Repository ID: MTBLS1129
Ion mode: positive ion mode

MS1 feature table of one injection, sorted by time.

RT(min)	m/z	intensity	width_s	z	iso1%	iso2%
7.62	425.288	7.9e3	3	-	-	-
7.62	313.271	3.5e3	5	-	-	-
7.62	502.331	3.1e3	34	1	30	-
7.63	427.305	5.5e3	21	-	-	-
7.63	728.579	2.5e3	2	-	-	-
7.63	655.500	1.9e3	4	-	-	-
7.63	284.292	2.1e3	2	-	-	-
7.65	460.271	3.3e3	40	-	-	-
7.65	190.107	2.1e3	26	-	-	-
7.65	384.309	3.0e3	4	-	-	-
7.66	343.286	8.2e3	13	-	-	-
7.66	437.195	3.9e3	11	-	-	-
7.66	284.910	3.3e3	44	-	-	-
7.66	243.883	2.3e3	45	-	-	-
7.66	604.433	2.0e3	5	-	-	-
7.66	389.176	1.9e3	2	-	-	-
7.66	369.208	4.6e3	3	-	-	-
7.66	142.984	4.0e3	3	-	-	-
7.67	375.225	3.4e3	3	-	-	-
7.67	336.323	3.0e3	5	-	-	-
7.67	274.273	2.0e3	41	-	-	-
7.67	376.319	1.2e4	4	1	23	-
7.68	387.181	7.3e3	5	1	25	-
7.68	236.073	3.3e3	2	-	-	-
7.68	625.518	2.6e3	27	-	-	-
7.68	700.490	4.9e3	16	1	32	-
7.68	575.504	2.7e3	22	-	-	-
7.69	335.162	5.1e3	4	1	21	-
7.69	599.503	3.2e3	59	1	43	-
7.69	459.283	2.4e3	21	-	-	-
7.69	745.480	2.2e3	28	-	-	-
7.69	553.313	1.9e3	39	-	-	-
7.69	281.247	9.2e3	3	-	-	-
7.69	325.212	8.4e3	3	1	16	-
7.69	723.495	5.6e3	24	-	-	-
7.69	851.552	5.2e3	3	-	-	-
7.69	344.243	4.9e3	3	1	34	23
7.69	769.583	4.3e3	15	-	-	-
7.69	360.221	3.9e3	3	-	-	-
7.69	341.161	3.2e3	4	-	-	-
7.69	639.390	3.2e3	3	1	43	-
7.69	393.201	2.6e3	4	-	-	-
7.69	628.543	2.4e3	4	-	-	-
7.69	303.218	2.3e3	3	-	-	-
7.69	707.373	2.2e3	3	-	-	-
7.70	854.562	9.5e3	33	1	44	-
7.70	199.188	7.7e3	109	-	-	-
7.70	603.534	5.8e3	79	1	39	-
7.70	766.568	5.6e3	5	-	-	-
7.70	641.373	2.5e3	3	-	-	-
7.70	749.517	2.0e3	3	-	-	-
7.70	740.528	1.9e3	4	-	-	-
7.70	196.312	4.1e3	56	-	-	-
7.71	728.567	4.2e3	5	-	-	-
7.71	362.244	3.1e3	5	-	-	-
7.71	601.517	2.7e3	61	-	-	-
7.71	679.509	2.5e3	33	-	-	-
7.71	271.154	2.3e3	3	-	-	-
7.71	605.550	7.2e3	179	-	-	-
7.71	265.253	4.4e3	3	-	-	-
7.71	171.147	2.1e3	5	-	-	-
7.71	578.523	2.0e3	28	-	-	-
7.72	357.299	4.0e3	2	-	-	-
7.72	722.505	2.9e3	36	-	-	-
7.72	399.255	2.4e3	22	-	-	-
7.72	720.577	2.1e3	20	-	-	-
7.72	340.290	2.0e3	4	-	-	-
7.72	629.552	2.0e3	5	-	-	-
7.72	225.911	2.4e3	9	-	-	-
7.73	716.545	3.1e3	3	-	-	-
7.73	340.295	2.3e3	3	-	-	-
7.73	308.293	6.9e3	4	1	22	-
7.73	400.304	4.1e3	63	1	29	-
7.73	236.073	3.1e3	4	-	-	-
7.74	280.098	3.9e3	5	-	-	-
7.74	415.234	3.0e3	2	1	32	-
7.74	719.570	2.2e3	3	-	-	-
7.75	217.104	6.2e3	3	-	-	-
7.75	383.278	4.3e3	77	-	-	-
7.76	718.578	2.5e3	3	-	-	-
7.76	672.521	3.8e3	3	-	-	-
7.77	687.481	3.5e3	9	-	-	-
7.77	258.130	2.8e3	12	-	-	-
7.77	515.358	3.2e3	92	-	-	-
7.77	894.560	2.4e3	15	-	-	-
7.77	909.542	2.1e3	28	-	-	-
7.77	271.154	2.1e3	2	-	-	-
7.78	628.504	4.4e3	3	-	-	-
7.78	171.151	1.9e3	2	-	-	-
7.78	709.494	4.6e3	39	-	-	-
7.78	164.116	2.0e3	20	-	-	-
7.78	844.527	2.0e3	14	-	-	-
7.79	361.234	1.2e4	50	-	-	-
7.79	691.511	5.9e3	5	1	42	-
7.79	445.336	4.3e3	14	-	-	-
7.79	719.576	2.5e3	11	-	-	-
7.79	210.127	3.1e3	3	-	-	-
7.79	510.354	3.0e3	4	-	-	-
7.79	258.133	2.6e3	6	-	-	-
7.79	866.529	2.5e3	16	-	-	-
7.79	230.141	2.3e3	15	-	-	-
7.79	256.263	1.9e3	8	-	-	-
7.80	534.390	2.9e3	72	-	-	-
7.80	69.994	2.9e3	78	-	-	-
7.80	305.155	2.1e3	2	-	-	-
7.80	749.521	2.1e3	5	-	-	-
7.80	125.085	9.5e3	24	-	-	-
7.80	574.383	3.4e3	4	-	-	-
7.80	862.507	2.0e3	25	-	-	-
7.81	665.465	7.9e3	118	-	-	-
7.81	552.402	6.3e3	4	1	25	-
7.81	559.383	2.1e3	26	-	-	-
7.81	331.262	5.5e3	3	1	25	-
7.81	437.188	4.0e3	3	1	33	-
7.81	384.313	2.7e3	4	-	-	-
7.82	375.225	4.8e3	3	-	-	-
7.82	702.548	2.0e3	2	-	-	-
7.82	441.249	6.6e3	3	1	30	-
7.82	540.447	5.6e3	4	-	-	-
7.82	481.208	1.9e3	3	-	-	-
7.83	441.254	7.0e3	2	1	28	-
7.83	362.237	3.8e3	22	-	-	-
7.83	266.254	3.1e3	3	-	-	-
7.83	536.369	2.7e3	4	-	-	-
7.83	104.106	2.1e3	33	-	-	-
7.83	171.152	1.9e3	5	-	-	-
7.83	536.377	2.6e3	4	-	-	-
7.84	413.266	1.0e4	52	-	-	-
7.84	578.416	5.1e3	15	-	-	-
7.84	628.535	2.2e3	14	-	-	-
7.84	337.105	3.2e3	28	-	-	-
7.85	99.513	1.1e4	30	-	-	-
7.85	496.421	4.2e3	3	-	-	-
7.85	307.263	1.2e4	3	1	19	-
7.85	363.183	6.8e3	3	-	-	-
7.85	733.554	6.2e3	39	-	-	-
7.85	100.956	5.8e3	97	-	-	-
7.85	365.177	2.8e3	3	-	-	-
7.85	501.377	2.6e3	4	-	-	-
7.85	438.501	2.4e3	3	-	-	-
7.86	218.151	3.0e3	27	-	-	-
7.86	457.351	2.9e3	3	-	-	-
7.87	167.986	3.7e3	27	-	-	-
7.87	91.008	2.7e3	25	-	-	-
7.88	559.130	1.1e4	3	1	49	32
7.88	143.959	8.9e3	29	-	-	-
7.88	371.098	4.3e3	3	1	35	-
7.88	355.068	3.6e3	3	1	34	-
7.88	220.023	3.3e3	38	-	-	-
7.88	270.275	1.9e3	2	-	-	-
7.88	91.504	1.3e4	27	-	-	-
7.88	539.349	3.2e3	5	-	-	-
7.88	821.526	3.0e3	47	-	-	-
7.88	894.557	2.4e3	3	1	56	-
7.88	452.396	2.0e3	4	-	-	-
7.89	334.309	5.0e3	6	1	21	-
7.89	913.525	2.2e3	22	-	-	-
7.90	437.195	3.5e3	6	-	-	-
7.90	100.510	4.3e3	26	-	-	-
7.90	189.113	3.1e3	127	-	-	-
7.90	92.503	2.0e3	28	-	-	-
7.90	399.250	2.0e3	6	-	-	-
7.91	217.104	7.1e3	3	-	-	-
7.91	799.542	7.0e3	33	1	30	-
7.91	893.557	6.3e3	35	-	-	-
7.91	889.526	6.2e3	46	1	50	-
7.91	145.954	4.1e3	27	-	-	-
7.91	112.017	2.2e3	19	-	-	-
7.91	904.473	2.0e3	14	-	-	-
7.91	165.990	8.9e3	51	-	-	-
7.91	909.523	2.4e3	3	-	-	-
7.92	280.095	3.6e3	1	-	-	-
7.92	908.507	2.2e3	29	-	-	-
7.92	171.147	1.9e3	2	-	-	-
7.92	824.553	6.3e3	35	-	-	-
7.92	142.988	5.8e3	26	-	-	-
7.92	865.522	4.5e3	24	-	-	-
7.92	236.070	4.3e3	7	-	-	-
7.92	271.158	2.7e3	5	-	-	-
7.93	489.361	8.4e3	81	-	-	-
7.93	894.559	3.1e3	17	-	-	-
7.93	399.259	1.9e3	3	-	-	-
7.93	516.388	4.7e3	15	1	38	-
7.93	565.362	3.7e3	3	1	35	-
7.93	384.308	3.4e3	20	-	-	-
7.94	218.148	2.8e3	3	-	-	-
7.94	622.444	2.7e3	63	-	-	-
7.94	864.506	2.7e3	24	-	-	-
7.94	837.491	2.0e3	33	-	-	-
7.94	147.930	4.8e3	16	-	-	-
7.94	328.319	2.5e3	3	-	-	-
7.94	825.480	2.1e3	28	-	-	-
7.95	428.335	8.3e3	18	1	25	-
7.95	282.281	2.5e3	3	-	-	-
7.96	460.272	3.2e3	12	-	-	-
7.96	604.439	2.7e3	23	-	-	-
7.96	797.514	2.5e3	36	-	-	-
7.96	356.225	2.4e3	3	-	-	-
7.96	171.152	2.0e3	2	-	-	-
7.96	728.577	7.5e3	15	-	-	-
7.96	190.107	2.6e3	19	-	-	-
7.96	922.480	2.0e3	25	-	-	-
7.97	763.603	4.5e3	51	-	-	-
7.97	689.496	3.8e3	19	-	-	-
7.97	718.572	3.0e3	25	-	-	-
7.98	621.439	1.1e4	68	-	-	-
7.98	472.362	7.3e3	21	1	33	-
7.98	882.492	5.1e3	34	-	-	-
7.98	245.099	2.2e3	21	-	-	-
7.98	516.345	6.9e3	3	-	-	-
7.98	863.508	4.3e3	32	-	-	-
7.98	163.098	2.9e3	64	-	-	-
7.98	329.270	2.8e3	13	-	-	-
7.98	327.201	2.0e3	3	-	-	-
7.98	623.530	1.9e3	5	-	-	-
7.99	713.493	3.2e3	3	-	-	-
7.99	866.530	2.9e3	20	-	-	-
7.99	280.095	4.0e3	4	-	-	-
7.99	769.579	3.3e3	7	-	-	-
7.99	638.453	2.5e3	12	1	40	-
7.99	690.498	2.1e3	9	-	-	-
7.99	714.505	1.9e3	9	-	-	-
8.00	796.517	6.8e3	37	-	-	-
8.00	883.501	3.5e3	31	-	-	-
8.00	282.277	2.3e3	3	-	-	-
8.00	909.534	2.1e3	3	-	-	-
8.00	766.568	5.9e3	17	-	-	-
8.00	667.563	2.4e3	4	-	-	-
8.00	315.190	1.9e3	10	-	-	-
8.01	225.195	2.1e3	3	-	-	-
8.01	389.197	7.3e3	3	1	22	39
8.01	812.610	7.1e3	50	-	-	-
8.01	377.241	5.8e3	3	-	-	-
8.01	561.415	2.9e3	16	-	-	-
8.01	575.496	2.1e3	4	-	-	-
8.02	333.276	1.0e4	3	1	20	-
8.02	111.020	5.2e3	30	-	-	-
8.02	520.377	3.9e3	5	-	-	-
8.02	568.566	2.3e3	17	-	-	-
8.02	795.509	2.1e3	24	-	-	-
8.02	518.361	1.9e3	4	-	-	-
8.02	217.104	6.8e3	3	-	-	-
8.02	112.017	2.3e3	13	-	-	-
8.02	321.315	2.2e3	7	-	-	-
8.02	909.523	1.9e3	4	-	-	-
8.03	516.385	4.1e3	4	-	-	-
8.03	774.542	3.7e3	31	-	-	-
8.03	360.322	2.1e3	6	-	-	-
8.03	433.268	2.0e3	21	-	-	-
8.03	147.930	5.0e3	5	-	-	-
8.03	560.412	4.7e3	24	-	-	-
8.03	496.377	3.6e3	5	-	-	-
8.03	327.201	2.2e3	2	-	-	-
8.03	473.366	2.0e3	3	-	-	-
8.04	813.682	1.0e4	52	-	-	-
8.04	666.475	4.5e3	40	-	-	-
8.04	422.301	4.4e3	6	-	-	-
8.04	177.112	2.3e3	57	-	-	-
8.05	445.336	4.5e3	8	-	-	-
8.05	865.526	3.8e3	8	-	-	-
8.06	814.686	4.6e3	50	-	-	-
8.06	165.112	3.0e3	61	-	-	-
8.06	230.141	2.5e3	3	-	-	-
8.06	735.585	2.9e3	49	-	-	-
8.06	239.145	2.1e3	5	-	-	-
8.07	441.332	2.1e3	3	-	-	-
8.07	734.565	1.2e4	74	-	-	-
8.07	466.534	5.7e3	3	1	34	-
8.07	772.611	4.2e3	52	-	-	-
8.07	445.329	3.7e3	2	-	-	-
8.08	282.281	2.5e3	4	-	-	-
8.08	171.148	1.9e3	3	-	-	-
8.08	748.524	8.2e3	24	1	49	-
8.08	750.536	4.4e3	39	-	-	-
8.08	473.263	2.7e3	13	-	-	-
8.08	745.594	2.7e3	39	-	-	-
8.08	840.521	1.9e3	28	-	-	-
8.09	792.570	4.5e3	3	-	-	-
8.09	538.343	8.0e3	53	-	-	-
8.09	626.394	4.9e3	40	-	-	-
8.09	236.073	4.5e3	6	-	-	-
8.10	769.578	4.6e3	3	-	-	-
8.10	393.219	2.1e3	3	-	-	-
8.11	271.151	2.3e3	2	-	-	-
8.11	230.138	2.1e3	3	-	-	-
8.11	282.277	2.0e3	5	-	-	-
8.12	339.348	4.1e3	5	-	-	-
8.12	445.337	3.9e3	4	-	-	-
8.13	582.546	3.3e3	3	1	37	-
8.14	236.070	4.6e3	4	-	-	-
8.14	339.342	2.8e3	4	-	-	-
8.14	721.470	2.4e3	16	-	-	-
8.14	597.339	2.2e3	45	-	-	-
8.14	835.663	9.8e3	35	1	49	-
8.14	876.569	7.0e3	8	1	41	-
8.14	450.291	6.8e3	83	-	-	-
8.14	301.075	6.0e3	20	1	19	-
8.14	742.533	5.3e3	37	-	-	-
8.14	814.565	4.1e3	3	-	-	-
8.14	437.195	3.1e3	16	-	-	-
8.14	743.550	2.3e3	15	-	-	-
8.15	856.578	1.2e4	8	1	39	17
8.15	380.210	1.2e4	4	1	23	42
8.15	494.317	8.6e3	38	1	17	-
8.15	339.182	8.5e3	4	-	-	-
8.15	792.561	7.8e3	16	-	-	-
8.15	794.588	6.9e3	26	-	-	-
8.15	846.530	6.9e3	10	1	42	85
8.15	820.520	6.9e3	47	-	-	-
8.15	872.535	5.7e3	7	1	45	-
8.15	808.873	5.2e3	3	-	-	-
8.15	790.557	5.0e3	54	-	-	-
8.15	771.498	3.9e3	16	-	-	-
8.15	822.528	3.8e3	33	1	36	-
8.15	783.072	3.5e3	2	-	-	-
8.15	745.479	3.1e3	2	-	-	-
8.15	218.151	3.1e3	8	-	-	-
8.15	567.369	2.9e3	3	1	34	-
8.15	341.180	2.6e3	4	-	-	-
8.15	795.580	2.5e3	2	-	-	-
8.15	414.270	2.5e3	44	-	-	-
8.15	327.222	2.1e3	2	-	-	-
8.15	509.287	2.0e3	44	-	-	-
8.15	364.263	2.0e3	29	-	-	-
8.15	714.507	2.0e3	8	-	-	-
8.15	740.523	1.1e4	9	1	61	-
8.15	265.253	1.0e4	3	1	23	-
8.15	147.932	6.1e3	6	-	-	-
8.15	713.445	5.1e3	15	-	-	-
8.15	236.073	4.8e3	4	-	-	-
8.15	898.550	4.1e3	5	1	38	-
8.15	793.554	3.7e3	13	-	-	-
8.15	700.497	3.2e3	4	-	-	-
8.15	305.158	3.2e3	89	-	-	-
8.15	816.585	3.1e3	19	1	35	-
8.15	764.544	3.0e3	34	-	-	-
8.15	915.546	2.9e3	19	-	-	-
8.15	553.313	2.4e3	25	-	-	-
8.15	258.133	2.1e3	2	-	-	-
8.15	818.597	1.9e3	21	-	-	-
8.16	641.365	1.9e3	12	-	-	-
8.17	480.547	2.2e3	4	-	-	-
8.17	883.498	2.2e3	13	-	-	-
8.17	312.152	1.9e3	25	-	-	-
8.17	667.487	1.9e3	3	-	-	-
8.17	353.146	1.9e3	9	-	-	-
8.18	731.541	5.2e3	7	-	-	-
8.18	523.360	4.3e3	3	1	28	-
8.19	681.575	5.2e3	3	1	43	-
8.19	747.606	4.4e3	4	-	-	-
8.19	236.070	4.7e3	10	-	-	-
8.19	158.154	3.0e3	112	-	-	-
8.19	707.593	2.2e3	23	-	-	-
8.20	747.600	4.5e3	14	-	-	-
8.20	421.235	2.1e3	21	-	-	-
8.20	327.196	2.0e3	9	-	-	-
8.21	651.564	5.2e3	3	1	42	-
8.21	354.284	7.2e3	73	-	-	-
8.22	718.540	1.1e4	14	-	-	-
8.22	293.282	5.4e3	4	-	-	-
8.22	677.581	2.5e3	2	-	-	-
8.22	383.203	7.1e3	23	-	-	-
8.22	171.150	2.4e3	33	-	-	-
8.22	865.528	2.1e3	3	-	-	-
8.23	719.627	1.3e4	3	1	49	15
8.23	512.502	2.1e3	4	-	-	-
8.24	794.590	3.7e3	11	-	-	-
8.24	195.156	2.2e3	99	-	-	-
8.24	421.235	2.0e3	6	-	-	-
8.24	692.519	2.1e3	14	-	-	-
8.25	545.384	2.2e3	6	-	-	-
8.25	622.437	2.1e3	4	-	-	-
8.25	872.538	3.8e3	16	-	-	-
8.26	271.151	2.3e3	7	-	-	-
8.26	280.095	3.3e3	4	-	-	-
8.26	165.091	3.2e3	1	-	-	-
8.26	570.360	3.0e3	3	1	42	-
8.26	460.272	2.2e3	20	-	-	-
8.26	175.097	1.9e3	91	-	-	-
8.27	445.336	4.1e3	5	-	-	-
8.27	604.439	2.1e3	7	-	-	-
8.29	731.525	3.1e3	6	-	-	-
8.29	560.412	2.7e3	28	-	-	-
8.29	319.300	4.4e3	3	1	24	-
8.30	463.378	7.6e3	3	1	27	-
8.30	425.213	3.7e3	85	1	29	-
8.30	503.373	2.3e3	3	1	43	-
8.30	445.365	5.9e3	1	1	35	-
8.31	406.263	5.7e3	24	-	-	-
8.31	516.387	3.9e3	19	-	-	-
8.31	236.073	4.8e3	4	1	15	-
8.31	568.429	3.3e3	3	1	53	-
8.31	719.538	2.9e3	8	-	-	-
8.32	568.565	2.2e3	5	1	40	-
8.32	640.587	2.4e3	3	1	43	-
8.32	384.309	2.1e3	19	-	-	-
8.33	271.158	2.3e3	3	-	-	-
8.33	610.576	9.3e3	3	1	39	-
8.35	247.167	4.5e3	53	-	-	-
8.35	814.683	1.9e3	11	-	-	-
